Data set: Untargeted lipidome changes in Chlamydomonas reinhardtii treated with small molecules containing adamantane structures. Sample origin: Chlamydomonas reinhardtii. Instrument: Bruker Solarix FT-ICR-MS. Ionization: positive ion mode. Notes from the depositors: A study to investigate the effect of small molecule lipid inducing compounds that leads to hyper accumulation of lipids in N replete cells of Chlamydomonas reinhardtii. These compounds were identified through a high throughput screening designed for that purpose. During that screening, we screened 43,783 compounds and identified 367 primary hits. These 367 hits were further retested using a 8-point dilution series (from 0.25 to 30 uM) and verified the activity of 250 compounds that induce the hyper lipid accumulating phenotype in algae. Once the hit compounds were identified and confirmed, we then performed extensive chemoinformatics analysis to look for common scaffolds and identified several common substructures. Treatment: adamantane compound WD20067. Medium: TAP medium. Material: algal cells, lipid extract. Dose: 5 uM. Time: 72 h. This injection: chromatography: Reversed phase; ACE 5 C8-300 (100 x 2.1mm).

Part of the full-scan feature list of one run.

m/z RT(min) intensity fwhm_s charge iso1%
1035.779 28.80 3.1e6 15 - -
254.206 28.80 2.7e6 22 - -
1036.894 28.80 2.3e6 13 - -
245.557 28.82 4.6e6 8 3 26
647.943 28.82 1.8e6 5 - -
647.903 28.84 2.9e6 5 2 65
736.726 28.86 8.1e6 18 - -
368.759 28.86 2.9e6 21 - -
1114.951 28.86 2.7e6 11 - -
245.557 28.87 5.3e6 12 - -
931.585 28.87 4.1e6 50 - -
368.349 28.87 2.9e6 22 - -
368.804 28.88 7.4e6 18 - -
736.290 28.88 2.9e6 10 - -
397.799 28.88 2.7e6 73 - -
1114.909 28.88 2.6e6 13 - -
184.160 28.90 7.0e6 17 - -
245.874 28.90 3.9e6 11 - -
245.859 28.91 6.5e6 85 3 23
739.495 28.91 2.7e6 112 - -
647.890 28.91 2.0e6 6 - -
369.296 28.92 1.9e6 5 - -
821.548 28.94 3.0e6 104 - -
763.651 28.94 2.0e6 5 1 31
736.331 28.96 5.2e6 22 - -
737.675 28.96 2.0e6 5 - -
736.269 28.97 2.3e6 8 - -
381.326 28.97 2.2e6 33 2 49
1472.966 28.98 3.4e6 9 1 57
1944.696 28.98 2.9e6 13 - -
1458.801 28.99 3.8e6 11 1 87
736.366 29.00 7.7e6 20 - -
368.819 29.00 5.8e6 34 - -
821.631 29.00 3.5e6 4 - -
759.555 29.00 3.0e6 75 - -
647.997 29.00 2.3e6 5 - -
397.297 29.01 7.1e6 33 - -
784.567 29.01 2.0e6 18 - -
647.456 29.02 1.8e6 5 - -
1940.498 29.05 4.7e6 10 - -
1458.867 29.05 3.9e6 26 - -
410.813 29.05 2.1e6 93 - -
1936.293 29.06 6.0e6 13 - -
1923.823 29.06 2.8e6 13 - -
381.299 29.07 3.3e6 11 2 48
1498.143 29.07 2.4e6 14 - -
184.154 29.08 7.8e6 5 - -
245.874 29.08 1.9e6 9 - -
254.205 29.08 1.9e6 4 - -
1257.270 29.08 1.8e6 25 2 139
758.552 29.09 5.4e6 79 - -
1923.847 29.09 2.9e6 9 - -
1459.865 29.10 3.1e6 8 - -
930.443 29.10 2.5e6 121 - -
369.301 29.10 2.2e6 94 - -
758.462 29.10 2.1e6 104 - -
871.544 29.10 2.1e6 35 - -
245.521 29.11 6.3e6 6 - -
245.547 29.11 4.9e6 6 - -
736.349 29.11 3.2e6 5 - -
1944.725 29.11 3.0e6 8 - -
764.570 29.11 2.7e6 8 - -
758.531 29.11 2.2e6 17 - -
820.642 29.11 2.1e6 17 - -
368.270 29.12 5.1e6 8 - -
1927.988 29.12 4.5e6 8 - -
1472.939 29.12 2.6e6 12 - -
1936.317 29.14 5.8e6 8 - -
736.738 29.14 3.7e6 19 - -
736.289 29.14 2.0e6 18 - -
184.401 29.16 1.9e6 23 - -
954.841 29.18 2.9e6 13 1 90
734.580 29.18 2.7e6 9 - -
184.148 29.19 7.8e6 5 - -
1940.512 29.19 4.7e6 8 - -
647.989 29.19 2.3e6 10 - -
368.269 29.20 5.6e6 15 2 39
1940.470 29.21 4.8e6 5 - -
822.666 29.22 2.5e6 29 - -
184.146 29.25 7.3e6 9 - -
1260.252 29.25 1.9e6 20 - -
368.336 29.26 5.9e6 17 - -
245.551 29.26 5.5e6 21 - -
368.795 29.27 7.3e6 61 - -
737.677 29.27 2.2e6 23 - -
736.770 29.27 2.2e6 17 - -
931.611 29.28 2.0e6 5 1 49
736.381 29.30 5.0e6 26 - -
930.607 29.31 3.9e6 40 - -
736.666 29.33 2.8e6 5 - -
368.771 29.37 1.9e6 23 - -
184.160 29.38 2.0e6 20 - -
245.544 29.39 2.6e6 9 - -
184.146 29.40 5.4e6 3 - -
1928.007 29.42 4.3e6 31 - -
245.552 29.43 2.3e6 5 3 24
368.821 29.43 1.9e6 5 - -
931.608 29.45 2.0e6 35 - -
184.147 29.48 4.6e6 14 - -
736.709 29.48 2.9e6 12 - -
734.580 29.50 2.8e6 5 1 49
648.151 29.50 1.8e6 3 - -
736.690 29.51 2.5e6 10 - -
711.537 29.52 4.3e6 30 1 24
930.551 29.53 2.9e6 4 - -
758.564 29.55 2.6e6 24 - -
1944.738 29.57 2.9e6 23 - -
1458.865 29.58 2.8e6 17 - -
821.631 29.59 2.8e6 19 - -
184.146 29.60 3.9e6 20 - -
1459.811 29.60 2.5e6 14 - -
648.073 29.60 2.0e6 3 - -
739.560 29.61 2.8e6 13 - -
736.670 29.61 2.2e6 5 - -
736.435 29.62 9.0e6 15 - -
711.561 29.63 3.6e6 37 - -
930.540 29.63 2.4e6 39 - -
648.500 29.63 2.2e6 6 - -
1248.262 29.63 2.2e6 33 2 128
795.639 29.65 3.0e6 11 - -
1940.531 29.66 4.7e6 30 - -
737.430 29.66 4.2e6 7 - -
1923.870 29.66 3.0e6 31 - -
245.540 29.66 2.4e6 21 - -
1248.629 29.66 2.0e6 19 1 41
1936.338 29.67 5.9e6 30 - -
758.536 29.67 3.2e6 40 1 60
794.633 29.68 6.0e6 23 - -
794.590 29.68 2.6e6 28 1 69
795.617 29.69 4.1e6 10 1 30
1944.758 29.70 2.8e6 6 - -
1459.873 29.70 2.0e6 13 1 74
737.426 29.74 3.6e6 33 - -
710.557 29.76 8.4e6 35 - -
381.300 29.76 3.1e6 84 - -
735.538 29.76 2.7e6 33 - -
767.689 29.77 1.9e6 2 - -
1458.792 29.79 2.9e6 8 - -
931.547 29.79 2.1e6 40 - -
736.465 29.81 5.1e6 13 - -
788.593 29.83 3.6e6 5 - -
1459.793 29.83 2.2e6 22 - -
1936.369 29.84 6.0e6 11 - -
368.269 29.84 2.3e6 3 - -
1940.563 29.86 4.6e6 9 - -
368.317 29.86 3.0e6 39 - -
795.636 29.86 2.7e6 13 - -
1932.195 29.87 5.4e6 11 - -
1928.039 29.87 4.3e6 11 - -
1458.864 29.88 2.2e6 5 - -
647.940 29.92 2.9e6 3 - -
647.469 29.92 2.4e6 5 - -
1460.798 29.92 1.8e6 22 - -
734.534 29.93 5.0e6 79 - -
739.560 29.93 2.6e6 39 - -
1944.770 29.96 2.9e6 11 - -
647.990 29.96 1.9e6 3 - -
1458.781 29.97 2.2e6 36 - -
764.597 29.98 3.3e6 4 - -
647.440 29.98 2.1e6 7 - -
368.269 29.98 2.1e6 8 - -
758.557 29.99 1.9e6 8 - -
1940.513 30.02 4.6e6 4 - -
1927.992 30.06 4.3e6 4 - -
795.614 30.06 3.3e6 14 1 24
647.989 30.13 2.5e6 3 - -
648.459 30.13 2.2e6 3 - -
795.632 30.15 2.3e6 14 - -
735.538 30.17 2.3e6 11 - -
767.480 30.17 1.8e6 4 - -
1936.279 30.21 5.8e6 5 - -
647.361 30.23 2.1e6 5 - -
647.898 30.25 2.4e6 5 - -
794.611 30.27 3.0e6 13 - -
1187.021 30.27 1.9e6 29 - -
1932.096 30.28 5.3e6 23 - -
1188.023 30.29 2.3e6 11 1 51
788.594 30.30 3.4e6 7 - -
784.560 30.30 3.3e6 3 - -
734.555 30.31 4.0e6 4 - -
736.449 30.31 3.9e6 51 - -
764.575 30.33 4.3e6 41 - -
646.650 30.33 2.0e6 5 - -
1936.255 30.34 5.9e6 8 - -
1188.041 30.35 1.9e6 4 - -
764.546 30.37 2.2e6 61 - -
820.629 30.38 1.8e6 42 - -
1923.805 30.39 3.0e6 29 - -
1940.460 30.40 4.7e6 17 - -
1944.661 30.40 2.9e6 42 - -
764.590 30.41 3.6e6 31 - -
1459.775 30.41 1.8e6 43 - -
647.637 30.43 2.1e6 5 - -
785.564 30.43 2.1e6 5 - -
646.697 30.43 2.0e6 4 - -
1936.273 30.49 5.8e6 13 - -
1927.941 30.49 4.2e6 23 - -
784.562 30.49 2.5e6 6 - -
1936.240 30.50 6.0e6 19 - -
1932.067 30.50 5.3e6 19 - -
735.538 30.51 2.0e6 9 - -
1923.774 30.55 3.0e6 19 - -
1927.912 30.57 4.4e6 19 - -
1923.738 30.63 3.0e6 7 - -
1932.032 30.65 5.2e6 7 - -
1940.396 30.65 4.9e6 7 - -
1927.877 30.65 4.3e6 7 - -
794.621 30.65 2.3e6 15 - -
784.561 30.68 2.9e6 5 - -
750.565 30.68 1.8e6 25 - -
647.198 30.70 2.4e6 7 - -
647.233 30.79 2.3e6 5 1 37
647.698 30.79 1.9e6 5 - -
794.609 30.84 2.1e6 19 - -
724.545 30.89 2.4e6 5 - -
1940.384 30.90 4.6e6 9 - -
1944.572 30.90 2.8e6 6 - -
647.219 30.90 2.7e6 7 - -
647.686 30.90 2.2e6 3 - -
646.752 30.90 2.1e6 5 - -
647.243 30.91 2.7e6 4 - -
646.776 30.91 2.1e6 11 - -
763.583 30.94 8.8e6 38 1 32
1944.615 30.94 2.9e6 23 - -
646.738 30.98 1.8e6 4 - -
764.574 31.02 2.4e6 10 - -
646.694 31.02 1.9e6 4 - -
735.538 31.03 1.8e6 26 - -
1932.049 31.04 5.2e6 35 - -
647.137 31.07 2.5e6 15 - -
1944.599 31.13 2.7e6 5 - -
764.578 31.24 2.5e6 8 - -
725.570 31.24 1.8e6 98 - -
1927.889 31.25 4.2e6 45 - -
1923.758 31.26 2.9e6 31 - -
647.592 31.29 2.1e6 4 - -
647.522 31.31 2.1e6 7 - -
737.596 31.33 4.8e6 7 - -
647.020 31.40 2.2e6 5 - -
724.567 31.41 3.3e6 221 - -
1940.412 31.42 4.6e6 35 - -
647.083 31.43 2.7e6 5 - -
646.616 31.43 2.2e6 3 - -
647.551 31.43 2.1e6 5 - -
764.585 31.45 2.2e6 52 1 43
735.554 31.46 1.9e6 70 - -
724.542 31.47 2.8e6 7 - -
737.595 31.49 4.0e6 10 - -
647.619 31.50 2.1e6 3 - -
1944.590 31.53 2.8e6 4 - -
1932.054 31.56 5.1e6 3 - -
1927.900 31.56 4.0e6 3 - -
1940.424 31.57 4.6e6 5 - -
1923.764 31.64 2.8e6 7 - -
647.324 31.64 2.5e6 5 - -
1923.735 31.65 2.8e6 5 - -
1936.230 31.73 5.9e6 5 - -
737.595 31.75 3.5e6 28 - -
1923.765 31.75 2.8e6 5 - -
1932.057 31.76 5.2e6 5 - -
1940.421 31.77 4.6e6 5 - -
1944.594 31.82 2.8e6 9 - -
734.517 31.85 1.8e6 8 - -
1940.396 31.90 4.8e6 9 - -
762.604 31.90 3.8e6 7 - -
763.608 31.94 2.1e6 5 - -
1940.434 31.98 4.8e6 4 - -
1927.915 31.98 4.0e6 4 - -
1923.778 31.99 2.8e6 4 - -
1936.244 32.01 5.8e6 4 - -
647.760 32.01 2.2e6 5 - -
1923.744 32.04 2.9e6 3 - -
1936.210 32.05 5.7e6 3 - -
1932.037 32.05 5.3e6 3 - -
1944.632 32.05 2.7e6 10 - -
776.593 32.14 2.5e6 82 - -
750.606 32.19 1.9e6 11 - -
647.459 32.23 2.8e6 4 - -
737.594 32.23 2.7e6 66 - -
646.940 32.24 2.1e6 11 - -
750.498 32.24 2.1e6 163 - -
751.572 32.27 1.8e6 9 - -
647.355 32.32 1.9e6 7 - -
750.581 32.34 3.8e6 102 - -
724.538 32.36 1.9e6 15 - -
762.577 32.37 4.4e6 43 - -
750.606 32.42 1.9e6 85 1 58
762.604 32.45 2.2e6 15 - -
1927.888 32.47 4.3e6 35 - -
1940.412 32.53 4.8e6 30 - -
764.586 32.56 1.8e6 15 - -
1932.045 32.58 5.2e6 31 - -
738.548 32.58 2.4e6 3 1 38
738.571 32.63 3.2e6 6 - -
750.579 32.64 4.0e6 17 - -
647.472 32.65 2.0e6 3 - -
1923.739 32.69 2.8e6 4 - -
1944.593 32.73 2.8e6 9 - -
1932.012 32.74 5.1e6 3 - -
1936.186 32.75 5.8e6 3 - -
1923.717 32.76 2.8e6 3 - -
647.098 32.80 1.8e6 5 - -
762.604 32.82 1.9e6 43 - -
750.542 32.85 2.7e6 124 1 48
734.544 32.86 2.1e6 11 - -
776.593 32.89 2.0e6 33 - -
1940.407 32.91 4.6e6 13 - -
1936.214 32.94 5.8e6 13 - -
750.580 32.95 3.8e6 46 - -
1927.884 32.97 4.3e6 13 - -
647.536 33.00 1.9e6 8 - -
1940.430 33.01 4.7e6 16 - -
1927.907 33.06 4.2e6 16 - -
1460.779 33.07 1.8e6 29 - -
1923.770 33.08 2.9e6 16 - -
647.056 33.08 2.0e6 9 - -
751.583 33.08 1.9e6 34 - -
1944.637 33.13 2.8e6 18 - -
647.560 33.13 1.8e6 5 - -
762.567 33.15 2.1e6 11 - -
646.983 33.16 2.6e6 9 - -
1936.237 33.18 5.8e6 16 - -
646.544 33.21 2.2e6 6 - -
1936.197 33.23 5.8e6 10 - -
1927.867 33.23 4.4e6 10 - -
1944.600 33.23 2.7e6 10 - -
739.549 33.23 2.2e6 3 - -
1932.023 33.28 5.3e6 10 - -
1923.738 33.28 2.8e6 10 - -
734.551 33.28 2.2e6 69 - -
724.540 33.30 1.8e6 12 - -
1927.909 33.34 4.3e6 7 - -
1936.236 33.35 5.8e6 9 - -
1944.642 33.35 2.7e6 7 - -
1923.770 33.36 2.9e6 7 - -
750.542 33.37 1.9e6 28 - -
737.560 33.39 2.9e6 5 - -
737.568 33.46 2.9e6 11 - -
739.609 33.46 2.5e6 23 - -
647.031 33.47 2.4e6 4 - -
647.501 33.47 1.9e6 4 - -
1944.598 33.48 2.8e6 13 - -
646.565 33.48 1.9e6 3 - -
764.620 33.52 3.9e6 13 - -
1936.199 33.58 6.0e6 13 - -
1940.388 33.58 4.8e6 13 - -
646.990 33.62 1.8e6 7 - -
1936.276 33.67 5.7e6 4 - -
647.009 33.69 2.6e6 7 - -
1932.102 33.70 5.1e6 4 - -
646.415 33.70 1.9e6 6 - -
646.884 33.80 2.9e6 7 2 78
1927.927 33.81 4.2e6 16 - -
646.861 33.81 2.1e6 6 - -
646.395 33.81 1.8e6 6 - -
1923.789 33.82 2.9e6 17 - -
737.571 33.85 3.0e6 65 - -
766.600 33.86 2.4e6 24 - -
1940.439 33.87 4.5e6 12 - -
646.942 33.88 2.3e6 7 - -
646.478 33.88 1.8e6 7 - -
647.410 33.88 1.8e6 5 - -
646.980 33.95 2.0e6 5 - -
1927.911 33.96 4.3e6 26 - -
1932.073 33.98 5.2e6 16 - -
736.593 33.99 2.0e6 11 - -
724.543 33.99 1.8e6 39 1 54
766.586 34.01 2.4e6 3 - -
1936.227 34.06 5.8e6 3 - -
1923.773 34.07 2.9e6 26 - -
765.596 34.11 7.4e6 37 - -
647.013 34.13 2.3e6 5 - -
766.556 34.18 1.9e6 77 - -
823.641 34.19 1.9e6 36 - -
1940.437 34.21 4.7e6 21 - -
766.597 34.21 2.9e6 22 - -
646.448 34.21 2.0e6 4 - -
764.552 34.24 7.9e6 166 - -
765.601 34.30 8.3e6 10 - -
765.589 34.31 8.4e6 6 - -
1932.069 34.31 5.3e6 21 - -
647.039 34.31 2.4e6 5 - -
1936.247 34.34 5.9e6 18 - -
1944.647 34.34 2.9e6 21 - -
736.550 34.39 3.4e6 5 - -
760.551 34.39 1.9e6 5 1 62
765.590 34.40 8.4e6 3 - -
382.289 34.40 5.0e6 171 2 51
734.554 34.42 1.9e6 71 - -
647.033 34.44 2.3e6 5 - -
765.555 34.46 3.9e6 172 - -
647.018 34.46 2.9e6 7 - -
646.554 34.46 2.2e6 5 - -
647.486 34.46 2.2e6 5 - -
822.591 34.49 2.2e6 132 - -
765.512 34.51 5.1e6 148 - -
1936.273 34.52 5.7e6 8 - -
1940.466 34.53 4.6e6 8 - -
1940.440 34.54 4.8e6 19 - -
1944.665 34.56 2.8e6 16 - -
